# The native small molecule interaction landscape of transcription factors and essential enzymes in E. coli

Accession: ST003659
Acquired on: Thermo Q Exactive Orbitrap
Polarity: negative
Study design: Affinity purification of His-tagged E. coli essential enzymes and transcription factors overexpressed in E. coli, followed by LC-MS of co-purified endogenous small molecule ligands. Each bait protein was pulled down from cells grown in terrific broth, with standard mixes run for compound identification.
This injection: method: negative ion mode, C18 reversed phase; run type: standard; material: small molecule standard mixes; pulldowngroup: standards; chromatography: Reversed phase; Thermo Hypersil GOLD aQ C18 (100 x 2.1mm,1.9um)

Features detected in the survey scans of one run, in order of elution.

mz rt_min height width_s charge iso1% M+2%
215.982 0.41 5.6e4 7 - - -
257.942 0.41 4.9e4 5 - - -
431.872 0.41 4.8e4 4 - - -
294.885 0.41 3.8e4 5 - - -
403.877 0.41 3.8e4 5 - - -
481.855 0.41 3.1e4 4 - - -
290.019 0.41 3.1e4 4 - - -
208.934 0.41 3.0e4 7 - - -
163.024 0.41 3.0e4 12 - - -
199.045 0.41 3.0e4 31 - - -
407.854 0.41 2.6e4 4 - - -
357.087 0.41 2.5e4 4 - - -
205.014 0.41 2.5e4 7 - - -
268.887 0.41 2.5e4 4 - - -
181.047 0.41 2.3e4 8 - - -
229.039 0.41 2.3e4 7 - - -
221.045 0.41 2.0e4 7 - - -
331.942 0.41 1.9e4 4 - - -
477.878 0.41 1.7e4 4 - - -
316.987 0.43 8.6e4 6 - - -
201.007 0.43 8.5e4 7 - - -
279.981 0.43 8.0e4 4 - - -
227.041 0.43 7.9e4 9 - - -
245.009 0.43 7.6e4 7 - - -
208.976 0.43 6.8e4 6 - - -
191.012 0.43 6.4e4 4 - - -
342.930 0.43 6.3e4 5 - - -
350.952 0.43 6.1e4 5 - - -
342.087 0.43 5.3e4 5 - - -
220.994 0.43 5.1e4 5 - - -
315.076 0.43 4.9e4 5 - - -
231.036 0.43 4.7e4 6 - - -
338.934 0.43 4.6e4 4 - - -
329.004 0.43 4.4e4 12 - - -
233.989 0.43 3.8e4 19 - - -
356.999 0.43 3.4e4 7 - - -
325.985 0.43 3.4e4 4 - - -
262.024 0.43 3.3e4 5 - - -
265.035 0.43 3.1e4 11 - - -
214.948 0.43 2.9e4 27 - - -
301.009 0.43 2.8e4 4 - - -
314.935 0.43 2.8e4 9 - - -
490.846 0.43 2.8e4 21 - - -
185.030 0.43 2.7e4 5 - - -
189.018 0.43 2.5e4 10 - - -
184.976 0.43 2.4e4 6 - - -
392.045 0.43 2.1e4 9 - - -
170.997 0.43 1.9e4 4 - - -
240.966 0.43 1.7e4 5 - - -
348.976 0.45 1.1e5 6 - - -
178.948 0.45 1.0e5 24 - - -
314.989 0.45 9.9e4 6 - - -
241.028 0.45 9.6e4 6 - - -
404.861 0.45 8.8e4 25 - - -
320.982 0.45 8.3e4 6 - - -
250.919 0.45 8.1e4 28 - - -
280.911 0.45 8.0e4 24 - - -
341.999 0.45 7.9e4 4 - - -
336.956 0.45 7.5e4 6 - - -
330.966 0.45 7.4e4 6 - - -
308.906 0.45 7.1e4 11 - - -
344.945 0.45 7.0e4 6 - - -
223.987 0.45 6.4e4 17 - - -
316.950 0.45 6.1e4 6 - - -
258.047 0.45 6.1e4 5 - - -
351.930 0.45 6.1e4 23 - - -
212.041 0.45 5.7e4 4 - - -
484.854 0.45 5.5e4 11 - - -
314.005 0.45 5.5e4 4 - - -
364.900 0.45 5.4e4 26 - - -
278.001 0.45 5.3e4 4 - - -
380.877 0.45 5.2e4 25 - - -
506.822 0.45 4.8e4 6 - - -
534.819 0.45 4.7e4 10 - - -
198.992 0.45 4.6e4 6 - - -
363.947 0.45 4.5e4 16 - - -
459.940 0.45 4.5e4 3 - - -
273.992 0.45 4.5e4 4 - - -
388.005 0.45 4.3e4 4 - - -
388.883 0.45 4.3e4 23 - - -
374.922 0.45 4.2e4 20 - - -
460.924 0.45 4.2e4 4 - - -
308.960 0.45 3.9e4 7 - - -
346.927 0.45 3.7e4 26 - - -
300.076 0.45 3.4e4 4 - - -
472.852 0.45 3.3e4 23 - - -
504.809 0.45 3.3e4 23 - - -
518.841 0.45 3.2e4 12 - - -
244.964 0.45 3.2e4 24 - - -
286.010 0.45 3.1e4 4 - - -
286.994 0.45 3.0e4 5 - - -
302.971 0.45 3.0e4 4 - - -
516.825 0.45 3.0e4 25 - - -
292.985 0.45 2.9e4 15 - - -
522.800 0.45 2.8e4 16 - - -
444.946 0.45 2.8e4 4 - - -
410.869 0.45 2.8e4 17 - - -
214.039 0.45 2.7e4 4 - - -
191.023 0.45 2.7e4 5 - - -
420.892 0.45 2.7e4 15 - - -
274.903 0.45 2.7e4 26 - - -
173.012 0.45 2.6e4 4 - - -
161.947 0.45 2.5e4 18 - - -
363.906 0.45 2.4e4 25 - - -
344.907 0.45 2.4e4 20 - - -
184.046 0.45 2.3e4 4 - - -
272.959 0.45 2.1e4 11 - - -
316.912 0.45 1.9e4 8 - - -
185.008 0.46 9.0e4 7 - - -
263.008 0.46 8.5e4 5 - - -
410.955 0.46 7.2e4 5 - - -
265.020 0.46 7.0e4 4 - - -
285.055 0.46 5.8e4 4 - - -
318.931 0.46 4.0e4 27 - - -
319.071 0.46 4.0e4 5 - - -
293.030 0.46 3.8e4 6 - - -
233.045 0.46 3.2e4 12 - - -
186.992 0.46 3.2e4 7 - - -
402.917 0.46 2.4e4 11 - - -
442.841 0.46 2.3e4 24 - - -
552.828 0.46 1.7e4 12 - - -
228.966 0.46 1.6e4 8 - - -
493.034 0.48 1.1e5 3 - - -
309.014 0.48 1.0e5 4 - - -
388.971 0.48 1.0e5 4 - - -
233.009 0.48 9.9e4 4 - - -
289.042 0.48 9.8e4 3 - - -
511.029 0.48 8.8e4 3 - - -
247.099 0.48 8.2e4 9 - - -
463.008 0.48 7.9e4 4 - - -
363.078 0.48 7.6e4 4 - - -
351.024 0.48 6.7e4 4 - - -
263.020 0.48 5.8e4 20 - - -
154.997 0.48 5.1e4 16 - - -
402.987 0.48 4.5e4 4 - - -
277.035 0.48 3.8e4 17 - - -
349.062 0.48 3.6e4 4 - - -
291.015 0.48 2.6e4 8 - - -
279.036 0.50 1.0e5 3 - - -
424.971 0.50 9.7e4 3 - - -
350.971 0.50 9.6e4 4 - - -
346.028 0.50 9.1e4 7 - - -
188.971 0.50 9.1e4 6 - - -
221.013 0.50 7.3e4 4 - - -
272.924 0.50 6.6e4 4 - - -
349.045 0.50 5.7e4 4 - - -
206.996 0.50 5.4e4 7 - - -
334.959 0.50 5.3e4 4 - - -
183.029 0.50 5.2e4 7 - - -
243.992 0.50 3.9e4 6 - - -
176.951 0.50 3.5e4 24 - - -
258.943 0.50 2.3e4 36 - - -
170.081 0.50 2.2e4 4 - - -
311.041 0.50 1.8e4 5 - - -
267.048 0.51 8.3e4 4 - - -
272.027 0.51 7.6e4 13 - - -
429.980 0.51 7.6e4 7 - - -
284.045 0.51 6.0e4 8 - - -
401.985 0.51 5.3e4 6 - - -
322.941 0.51 4.6e4 9 - - -
322.976 0.51 4.0e4 6 - - -
286.939 0.51 3.6e4 9 - - -
350.005 0.51 3.5e4 13 - - -
340.916 0.51 3.0e4 24 - - -
414.002 0.51 2.8e4 7 - - -
475.985 0.51 2.8e4 5 - - -
298.991 0.51 2.5e4 10 - - -
500.849 0.51 2.2e4 15 - - -
150.953 0.51 1.6e4 34 - - -
228.993 0.53 8.1e4 6 - - -
465.998 0.53 7.6e4 4 - - -
470.820 0.53 7.2e4 26 - - -
274.057 0.53 7.1e4 8 - - -
320.062 0.53 6.8e4 5 - - -
208.985 0.53 5.1e4 6 - - -
173.008 0.53 4.8e4 9 - - -
294.946 0.53 4.2e4 25 - - -
386.022 0.53 4.0e4 6 - - -
233.947 0.53 3.9e4 29 - - -
404.015 0.53 3.8e4 4 - - -
488.831 0.53 3.5e4 25 - - -
376.878 0.53 3.4e4 25 - - -
370.891 0.53 3.2e4 24 - - -
373.990 0.53 3.1e4 22 - - -
406.892 0.53 2.5e4 4 - - -
492.790 0.55 4.1e4 24 - - -
454.843 0.55 2.9e4 26 - - -
538.795 0.55 2.5e4 24 - - -
274.957 0.55 1.8e4 24 - - -
443.826 0.55 1.3e4 15 - - -
348.959 0.57 7.5e4 4 - - -
224.994 0.57 7.4e4 4 - - -
459.003 0.57 6.4e4 6 - - -
385.003 0.57 5.9e4 6 - - -
359.073 0.57 5.8e4 6 - - -
320.963 0.57 5.0e4 5 - - -
505.009 0.57 4.2e4 5 - - -
191.034 0.57 3.9e4 17 - - -
412.997 0.57 3.9e4 5 - - -
246.090 0.57 3.9e4 5 - - -
161.023 0.57 3.5e4 7 - - -
379.028 0.57 3.3e4 5 - - -
431.008 0.57 3.1e4 8 - - -
478.915 0.57 2.9e4 6 - - -
283.040 0.57 2.3e4 4 - - -
415.031 0.57 2.2e4 10 - - -
394.876 0.58 6.3e4 26 - - -
217.014 0.58 5.2e4 9 - - -
313.068 0.58 3.9e4 6 - - -
368.878 0.58 2.8e4 22 - - -
185.154 0.58 1.8e4 118 - - -
171.022 0.60 1.0e5 8 - - -
292.913 0.60 6.1e4 27 - - -
190.972 0.60 3.7e4 29 - - -
364.847 0.60 3.7e4 28 - - -
358.873 0.60 3.6e4 25 - - -
396.018 0.60 3.2e4 8 - - -
342.896 0.60 2.8e4 21 - - -
368.023 0.60 2.7e4 6 - - -
360.889 0.60 2.7e4 18 - - -
458.820 0.60 2.5e4 9 - - -
264.919 0.60 2.5e4 22 - - -
460.835 0.60 2.4e4 15 - - -
522.818 0.60 2.3e4 18 - - -
238.839 0.60 2.2e4 6 - - -
282.892 0.60 2.0e4 18 - - -
220.965 0.60 2.0e4 17 - - -
350.903 0.60 1.9e4 20 - - -
221.972 0.62 8.1e4 36 - - -
294.897 0.62 6.7e4 27 - - -
374.851 0.62 5.9e4 19 - - -
252.917 0.62 5.4e4 27 - - -
278.921 0.62 5.1e4 25 - - -
366.881 0.62 5.0e4 27 - - -
218.967 0.62 4.6e4 22 - - -
476.812 0.62 4.5e4 24 - - -
348.883 0.62 3.7e4 27 - - -
288.955 0.62 3.3e4 15 - - -
338.886 0.62 3.3e4 23 - - -
288.917 0.62 2.8e4 27 - - -
384.854 0.62 2.8e4 19 - - -
285.888 0.62 2.5e4 16 - - -
428.846 0.62 2.4e4 20 - - -
311.925 0.62 2.3e4 20 - - -
416.830 0.62 2.3e4 30 - - -
296.893 0.62 2.2e4 21 - - -
474.797 0.62 2.0e4 17 - - -
165.924 0.62 1.9e4 30 - - -
294.885 0.62 1.9e4 9 - - -
316.898 0.62 1.8e4 7 - - -
228.931 0.62 1.8e4 19 - - -
296.944 0.62 1.8e4 23 - - -
213.185 0.62 1.7e4 120 - - -
221.045 0.62 1.7e4 4 - - -
307.957 0.62 1.6e4 8 - - -
376.919 0.62 1.6e4 11 - - -
480.825 0.62 1.4e4 7 - - -
482.805 0.62 1.4e4 11 - - -
323.935 0.64 3.8e4 24 - - -
295.940 0.64 2.9e4 37 - - -
396.873 0.64 2.6e4 26 - - -
210.900 0.64 2.1e4 29 - - -
336.853 0.64 2.0e4 19 - - -
344.893 0.64 1.8e4 8 - - -
354.864 0.65 1.0e5 22 - - -
322.892 0.65 9.5e4 22 - - -
219.029 0.65 3.5e4 19 - - -
412.849 0.65 3.0e4 26 - - -
312.920 0.65 2.7e4 28 - - -
308.912 0.65 2.5e4 20 - - -
448.818 0.65 2.4e4 17 - - -
345.040 0.65 2.0e4 16 - - -
526.777 0.65 2.0e4 14 - - -
414.845 0.65 1.9e4 22 - - -
440.810 0.65 1.8e4 11 - - -
498.782 0.65 1.7e4 21 - - -
558.749 0.65 1.5e4 16 - - -
226.942 0.65 1.2e4 7 - - -
306.915 0.67 1.1e5 22 - - -
414.831 0.67 9.7e4 21 - - -
240.932 0.67 6.1e4 41 - - -
209.961 0.67 5.4e4 35 - - -
350.887 0.67 5.1e4 28 - - -
386.868 0.67 5.0e4 27 - - -
324.888 0.67 3.2e4 29 - - -
416.863 0.67 3.1e4 20 - - -
320.889 0.67 3.0e4 21 - - -
314.901 0.67 2.9e4 27 - - -
284.873 0.67 2.6e4 22 - - -
464.794 0.67 2.6e4 21 - - -
284.925 0.67 2.4e4 33 - - -
348.924 0.67 2.3e4 27 - - -
530.754 0.67 2.1e4 14 - - -
303.007 0.67 2.0e4 16 - - -
279.962 0.67 1.9e4 27 - - -
486.781 0.67 1.9e4 18 - - -
214.909 0.67 1.7e4 31 - - -
221.932 0.67 1.7e4 13 - - -
172.885 0.67 1.4e4 5 - - -
284.917 0.67 1.2e4 6 - - -
262.939 0.69 1.1e5 27 - - -
386.836 0.69 8.5e4 28 - - -
246.962 0.69 4.9e4 26 - - -
246.908 0.69 4.4e4 27 - - -
370.858 0.69 3.3e4 20 - - -
352.883 0.69 3.2e4 22 - - -
276.884 0.69 3.1e4 16 - - -
456.787 0.69 2.8e4 20 - - -
301.009 0.69 2.5e4 21 - - -
400.852 0.69 2.4e4 26 - - -
320.929 0.69 2.4e4 20 - - -
444.823 0.69 2.2e4 18 - - -
440.844 0.69 1.4e4 4 - - -
330.980 0.69 1.4e4 6 - - -
426.848 0.70 5.3e4 27 1 33 -
446.803 0.70 3.0e4 22 - - -
502.760 0.70 1.9e4 21 - - -
268.897 0.70 1.8e4 12 - - -
316.912 0.70 1.7e4 13 - - -
388.832 0.70 1.5e4 26 - - -
282.929 0.72 7.2e4 26 - - -
330.878 0.72 4.6e4 33 - - -
410.802 0.72 1.8e4 25 - - -
418.808 0.74 6.0e4 30 - - -
408.839 0.74 3.0e4 19 - - -
205.952 0.74 2.5e4 40 - - -
428.791 0.74 1.9e4 23 - - -
356.860 0.74 1.9e4 24 - - -
346.856 0.74 1.8e4 21 - - -
371.538 0.74 1.7e4 12 - - -
150.982 0.74 1.4e4 45 - - -
236.923 0.76 5.5e4 34 - - -
224.921 0.76 2.8e4 29 - - -
340.884 0.76 2.7e4 22 - - -
273.014 0.76 2.6e4 22 - - -
229.039 0.76 2.4e4 21 - - -
492.775 0.76 2.3e4 30 - - -
452.778 0.76 1.8e4 15 - - -
430.824 0.76 1.8e4 23 - - -
436.818 0.76 1.7e4 40 - - -
514.776 0.76 1.7e4 13 - - -
436.800 0.76 1.6e4 13 - - -
290.879 0.76 1.6e4 18 - - -
241.933 0.76 1.6e4 29 - - -
268.887 0.76 1.4e4 8 - - -
288.992 0.78 5.2e4 22 - - -
402.830 0.78 3.5e4 26 - - -
316.877 0.78 2.7e4 29 - - -
398.853 0.78 2.5e4 21 - - -
294.910 0.78 2.5e4 20 - - -
257.909 0.78 1.9e4 32 - - -
277.083 0.78 1.9e4 6 - - -
288.882 0.78 1.6e4 29 - - -
364.003 0.79 1.1e5 8 - - -
348.025 0.79 4.0e4 8 - - -
218.913 0.79 3.6e4 66 - - -
350.023 0.79 3.1e4 8 - - -
247.889 0.79 2.9e4 24 - - -
217.905 0.79 2.9e4 28 - - -
324.039 0.79 2.9e4 10 - - -
257.049 0.79 2.6e4 79 - - -
239.900 0.79 2.4e4 28 - - -
404.102 0.79 2.3e4 7 - - -
208.086 0.79 2.2e4 8 - - -
267.879 0.79 1.7e4 16 - - -
168.903 0.79 1.4e4 33 - - -
462.796 0.79 1.4e4 8 - - -
304.863 0.79 1.2e4 21 - - -
340.017 0.81 7.2e4 10 - - -
276.055 0.81 4.8e4 12 - - -
320.030 0.81 4.2e4 7 - - -
376.020 0.81 3.8e4 12 - - -
258.906 0.81 3.7e4 117 - - -
246.062 0.81 3.5e4 10 - - -
370.045 0.81 3.3e4 9 - - -
396.787 0.81 3.1e4 28 - - -
208.088 0.81 2.2e4 4 - - -
474.764 0.81 2.0e4 18 - - -
280.005 0.81 2.0e4 6 - - -
206.004 0.81 2.0e4 5 - - -
173.081 0.81 1.7e4 96 - - -
209.916 0.81 1.5e4 22 - - -
419.807 0.81 1.3e4 9 - - -
346.982 0.81 1.2e4 7 - - -
362.960 0.81 1.2e4 12 - - -
342.863 0.83 3.5e4 31 - - -
205.014 0.83 2.9e4 14 - - -
271.065 0.83 2.7e4 19 - - -
155.946 0.83 2.7e4 147 - - -
310.892 0.83 2.3e4 24 - - -
431.131 0.83 2.0e4 10 - - -
269.883 0.83 1.8e4 21 - - -
293.030 0.83 1.7e4 17 - - -
183.935 0.83 1.5e4 29 - - -
243.033 0.83 1.4e4 37 - - -
265.946 0.83 1.3e4 12 - - -
241.029 0.83 1.3e4 5 - - -
296.993 0.85 4.0e4 15 - - -
259.025 0.85 3.2e4 18 - - -
345.995 0.85 2.4e4 24 - - -
